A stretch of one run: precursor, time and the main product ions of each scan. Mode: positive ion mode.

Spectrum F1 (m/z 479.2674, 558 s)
m/z	86.0958	125.1287	138.1389	243.0653	295.2584	385.2366	451.4019	464.6928	477.4164	479.2679
abundance	8	8	8	8	8	9	10	9	8	100

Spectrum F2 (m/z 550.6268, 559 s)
m/z	82.9452	133.0855	172.1175	199.1185	263.1248	298.0111	534.4951	547.5109	548.3532	550.6272
abundance	14	15	13	14	14	14	13	13	12	100

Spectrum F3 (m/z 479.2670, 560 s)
m/z	119.0860	146.9865	152.0129	176.0702	197.1987	289.2803	305.1467	388.2781	414.3068	479.2665
abundance	7	10	9	7	7	7	8	8	7	100

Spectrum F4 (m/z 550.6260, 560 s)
m/z	77.0066	103.0989	162.0483	177.0908	266.2814	401.2247	419.2784	505.3471	548.3914	550.6262
abundance	13	12	12	13	12	12	12	15	13	100

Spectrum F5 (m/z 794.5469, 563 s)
m/z	130.1569	132.0998	495.2650	496.2743	551.3243	552.3333	607.3922	608.4011	663.4506	664.4523
abundance	33	21	22	17	40	19	54	41	100	35

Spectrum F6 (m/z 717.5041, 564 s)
m/z	117.0909	157.1013	175.1320	186.1244	215.1401	233.1753	371.2416	465.3391	577.5126	663.4469
abundance	100	31	37	30	19	33	14	15	19	16

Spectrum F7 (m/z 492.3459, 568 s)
m/z	175.0849	176.0710	286.1771	389.2264	434.2641	436.2871	449.2880	489.2942	489.3885	492.3447
abundance	26	20	30	19	32	33	21	24	22	100

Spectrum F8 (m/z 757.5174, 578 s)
m/z	117.0893	175.1331	186.1203	215.1462	244.1650	332.2190	516.3238	607.3915	755.0448	757.5131
abundance	72	73	60	54	47	31	31	36	31	100

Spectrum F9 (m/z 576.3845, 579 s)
m/z	133.0834	247.0852	459.2723	515.3329	516.3391	537.3086	538.3124	539.3022	574.5239	576.3845
abundance	11	10	19	12	12	100	32	9	10	54

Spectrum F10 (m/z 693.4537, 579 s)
m/z	211.0926	227.1243	311.2920	437.2148	484.3649	505.3489	506.3534	691.4383	691.5291	693.4543
abundance	5	7	4	12	3	12	7	4	4	100

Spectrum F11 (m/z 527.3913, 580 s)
m/z	87.1003	95.0861	132.1080	248.9332	311.2576	347.1826	348.1740	361.8259	524.8157	527.3887
abundance	7	7	7	7	8	8	7	8	8	100

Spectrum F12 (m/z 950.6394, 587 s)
m/z	99.0876	115.0809	133.0808	220.9521	286.1792	287.1805	288.1961	289.1981	429.2570	776.5321
abundance	15	9	9	11	84	18	100	23	10	10

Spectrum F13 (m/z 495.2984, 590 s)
m/z	118.0850	173.0916	199.1605	205.0898	207.1362	214.0800	242.2910	270.3093	348.1703	495.2966
abundance	8	8	7	8	8	9	8	8	7	100

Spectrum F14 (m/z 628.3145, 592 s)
m/z	154.0257	271.0811	321.1337	387.3150	441.2193	497.2773	497.3482	498.2814	499.2808	628.3132
abundance	4	3	3	3	13	100	3	31	5	15

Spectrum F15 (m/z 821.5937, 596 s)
m/z	117.0980	133.0809	136.0765	206.1360	263.2667	287.1844	289.1992	315.3004	337.1639	821.5974
abundance	11	11	11	11	12	12	10	11	11	100

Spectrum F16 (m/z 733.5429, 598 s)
m/z	175.1271	195.1745	287.2047	385.3965	443.2870	451.0470	519.3046	548.3950	591.5399	733.5431
abundance	9	9	9	9	8	9	9	8	10	100

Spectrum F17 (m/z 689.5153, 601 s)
m/z	49.9794	57.0354	117.0904	166.0842	549.4865	577.5471	686.1197	686.4396	687.4277	689.5144
abundance	6	5	6	6	6	5	6	14	8	100

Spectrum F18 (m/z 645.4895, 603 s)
m/z	175.1377	247.1673	371.1777	403.1744	419.2297	529.9274	545.3455	625.4142	643.5473	645.4894
abundance	5	5	5	5	6	6	6	5	8	100

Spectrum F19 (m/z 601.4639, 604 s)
m/z	97.0717	133.0901	259.1255	260.1650	261.1711	288.1959	413.3041	463.3653	599.4588	601.4644
abundance	10	9	7	12	8	7	7	7	8	100

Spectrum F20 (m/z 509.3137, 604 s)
m/z	200.1577	219.2063	257.2568	281.2293	283.2565	411.4592	469.3098	469.3885	472.4341	509.3155
abundance	14	15	15	14	14	14	15	17	16	100

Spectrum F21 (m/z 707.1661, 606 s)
m/z	223.0621	333.2840	357.0604	361.0211	495.3112	551.3269	570.4266	663.4503	705.4448	707.1669
abundance	24	20	36	43	21	20	20	35	24	100

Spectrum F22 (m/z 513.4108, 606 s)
m/z	127.0775	256.2605	260.9911	283.2616	307.1850	401.2233	457.2851	497.0780	510.3222	513.4094
abundance	9	20	8	10	8	16	13	8	10	100

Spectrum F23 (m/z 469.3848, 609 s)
m/z	97.1030	107.0952	172.1148	210.1108	254.2491	368.3569	427.2618	467.3477	467.8262	469.3840
abundance	5	5	4	4	7	4	5	4	4	100

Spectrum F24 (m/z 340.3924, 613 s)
m/z	84.0496	96.0851	139.1149	188.0677	189.0796	214.0916	263.1055	284.2869	338.2905	340.3919
abundance	8	10	8	16	9	8	8	10	9	100

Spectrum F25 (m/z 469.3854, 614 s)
m/z	184.0779	231.0618	241.2309	254.2472	267.2751	285.2943	286.2924	303.3714	393.2768	469.3842
abundance	12	14	12	68	14	12	14	13	12	100

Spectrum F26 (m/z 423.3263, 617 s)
m/z	83.0484	86.1087	145.1007	177.1270	250.9572	311.1209	352.7291	384.2813	388.0393	423.3216
abundance	11	15	15	11	15	12	12	11	11	100

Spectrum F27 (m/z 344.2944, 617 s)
m/z	83.8911	175.0636	176.0729	273.2031	287.2182	314.2419	328.2642	329.2674	342.2436	344.2933
abundance	6	8	8	6	8	7	16	12	7	100

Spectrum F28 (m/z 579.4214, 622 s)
m/z	111.1192	240.9900	381.2595	389.2650	391.2759	392.2982	409.2901	410.2982	577.3986	579.4220
abundance	15	15	20	19	19	16	38	17	42	100

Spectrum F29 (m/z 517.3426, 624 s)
m/z	251.0453	307.1063	308.1114	363.1718	364.1730	365.1704	419.2342	475.2971	515.3484	515.3961
abundance	28	100	16	75	34	15	18	16	21	18

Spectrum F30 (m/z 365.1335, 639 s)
m/z	121.1011	123.0847	144.1374	175.0352	182.1037	183.1830	184.1698	193.0973	360.2850	363.1660
abundance	64	100	69	67	63	71	64	67	87	58

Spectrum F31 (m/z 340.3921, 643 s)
m/z	146.0264	175.0641	176.0359	176.0647	184.8960	188.0695	243.1396	251.1272	258.1503	340.3954
abundance	7	16	8	8	8	13	8	8	9	100

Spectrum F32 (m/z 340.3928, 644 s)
m/z	82.0280	102.0922	105.0356	116.1090	147.0636	175.0603	186.0548	188.0719	296.2908	340.3918
abundance	9	13	10	7	7	10	17	13	7	100

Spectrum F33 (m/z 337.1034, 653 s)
m/z	135.0004	146.0553	184.1670	190.0567	197.0397	200.0677	211.1235	270.1394	320.1834	335.1630
abundance	83	81	85	100	100	89	65	85	67	70

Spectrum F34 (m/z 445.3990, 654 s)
m/z	149.0235	149.1297	175.0535	176.0614	321.1981	342.1798	399.2343	400.2409	443.3000	445.4037
abundance	49	34	31	48	40	36	100	42	38	51

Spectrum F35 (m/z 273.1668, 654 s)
m/z	146.0592	147.0660	159.0712	174.0569	175.0632	176.0635	186.0538	188.0711	189.0767	202.0882
abundance	26	41	25	21	100	21	22	42	19	23

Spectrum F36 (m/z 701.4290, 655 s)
m/z	87.0484	191.0421	411.9840	431.2864	495.3500	569.0181	602.3354	698.9590	699.5135	701.4311
abundance	5	5	4	4	4	4	4	7	5	100

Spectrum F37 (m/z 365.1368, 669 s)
m/z	85.0991	162.0495	167.1493	209.1900	299.1519	305.1576	307.7537	324.3156	326.3385	354.4266
abundance	56	100	54	54	54	52	63	49	55	53

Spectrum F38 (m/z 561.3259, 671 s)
m/z	95.0881	135.0027	267.2817	515.3117	544.3527	544.4689	558.4473	559.3825	559.5091	561.3250
abundance	17	17	21	30	18	21	35	54	85	100

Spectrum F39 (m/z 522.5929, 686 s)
m/z	90.9778	149.0301	199.0820	227.1292	270.3224	311.3382	453.3340	519.5719	520.3062	522.5963
abundance	19	16	14	14	14	15	15	14	22	100

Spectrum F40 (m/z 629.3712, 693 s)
m/z	90.9792	109.1041	124.0923	203.0224	217.1067	365.2406	585.8651	596.8823	618.6410	629.3703
abundance	6	6	6	7	7	6	6	6	6	100

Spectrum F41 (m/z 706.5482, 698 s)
m/z	90.0544	117.0987	176.0597	260.1631	260.2066	261.1660	311.2858	372.1539	446.2345	703.8277
abundance	9	9	8	100	10	17	8	8	9	8

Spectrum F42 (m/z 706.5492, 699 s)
m/z	176.0650	179.1567	219.1739	258.1504	260.1645	261.1683	262.1680	352.2551	704.4846	704.9803
abundance	12	10	12	11	100	28	10	11	13	12

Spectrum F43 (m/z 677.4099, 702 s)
m/z	64.0185	116.0536	149.1031	197.0876	255.2399	325.3162	415.9442	470.3763	537.0132	677.4036
abundance	17	17	17	21	17	20	25	17	18	100

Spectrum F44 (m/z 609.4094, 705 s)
m/z	118.0882	269.9861	290.7159	302.0400	313.1968	319.2026	345.2426	351.2337	539.0228	567.4446
abundance	64	75	78	100	66	71	68	66	77	66

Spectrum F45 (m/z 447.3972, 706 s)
m/z	99.1194	123.0804	138.1040	161.9701	162.0510	175.0300	190.1282	233.0760	301.0839	445.2413
abundance	13	13	14	15	14	16	13	19	19	100

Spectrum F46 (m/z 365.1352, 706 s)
m/z	132.0853	162.0468	166.1561	183.1882	219.1389	227.0486	227.9391	329.0627	340.1643	349.3216
abundance	85	91	81	100	84	81	78	94	82	73

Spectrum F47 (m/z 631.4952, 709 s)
m/z	418.2477	474.3131	475.3175	475.3796	530.3752	531.3795	586.4386	587.4439	588.4456	628.7628
abundance	21	77	18	8	100	31	60	26	10	16

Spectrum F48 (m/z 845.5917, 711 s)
m/z	200.1324	215.1430	257.7800	258.1440	260.1650	261.1673	262.1648	291.2143	608.4146	843.5439
abundance	9	9	7	13	100	14	10	8	10	13

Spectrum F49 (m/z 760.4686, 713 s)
m/z	157.1214	171.1045	175.1378	186.1227	206.1504	257.8248	283.2633	442.9190	757.0483	760.4706
abundance	10	9	9	13	9	9	9	9	11	100

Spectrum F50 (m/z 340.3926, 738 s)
m/z	59.0465	107.9667	174.0501	179.1406	189.0850	224.1252	271.1499	286.1713	316.3460	340.3915
abundance	11	15	11	11	13	12	12	12	11	100

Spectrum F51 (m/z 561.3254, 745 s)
m/z	123.0430	162.0512	322.9932	357.0364	399.2729	457.2610	536.3591	559.3770	559.5204	561.3220
abundance	14	16	11	13	11	12	11	53	29	100

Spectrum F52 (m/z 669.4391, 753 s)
m/z	206.8474	213.1126	230.0507	356.2625	379.8013	450.8235	531.3517	536.2892	667.8000	669.4390
abundance	9	10	11	10	11	9	9	10	12	100

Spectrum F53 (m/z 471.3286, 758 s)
m/z	117.0534	156.0640	162.9047	200.9528	293.1340	343.9248	355.1936	379.8436	469.3914	471.3258
abundance	14	12	14	12	12	12	13	12	22	100

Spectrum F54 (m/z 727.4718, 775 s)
m/z	45.9452	157.1316	173.1181	288.1898	685.4344	685.5484	686.4391	687.4448	703.4489	727.4726
abundance	6	6	5	7	100	6	54	18	7	13

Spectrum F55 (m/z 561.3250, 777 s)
m/z	158.9617	226.9619	294.1737	301.2221	515.3182	536.8564	558.4368	559.3832	559.5146	561.3226
abundance	14	14	15	13	24	13	17	52	13	100

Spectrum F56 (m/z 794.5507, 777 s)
m/z	130.1592	131.1595	495.2679	496.2671	551.3310	607.3896	608.3923	663.4512	664.4591	665.4606
abundance	100	18	26	17	44	61	44	96	26	15

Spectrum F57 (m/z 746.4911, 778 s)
m/z	495.2696	497.2741	537.3931	551.3294	552.3312	607.3920	608.3933	663.4552	664.4578	686.4338
abundance	37	15	20	32	30	100	43	59	60	16

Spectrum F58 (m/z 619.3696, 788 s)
m/z	162.0460	310.0352	377.0830	551.4352	573.3575	615.5820	616.4834	617.4650	617.5826	619.3666
abundance	16	21	18	17	31	18	17	18	18	100

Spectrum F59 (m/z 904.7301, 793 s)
m/z	226.9511	242.2839	243.2877	244.1662	362.9231	430.9118	607.3930	608.3933	663.4562	664.4527
abundance	23	100	19	11	13	12	10	8	20	11

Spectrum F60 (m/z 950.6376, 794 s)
m/z	158.9645	222.2811	226.9499	286.1800	286.2204	286.3128	287.1820	288.1947	289.1386	289.1960
abundance	8	7	16	97	12	8	24	100	7	36

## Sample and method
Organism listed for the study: Homo sapiens
Mass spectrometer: maXis
Preparation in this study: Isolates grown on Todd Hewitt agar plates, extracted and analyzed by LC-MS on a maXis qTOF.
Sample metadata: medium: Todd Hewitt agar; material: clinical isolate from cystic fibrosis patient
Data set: CF Strains Todd Hewitt Agar
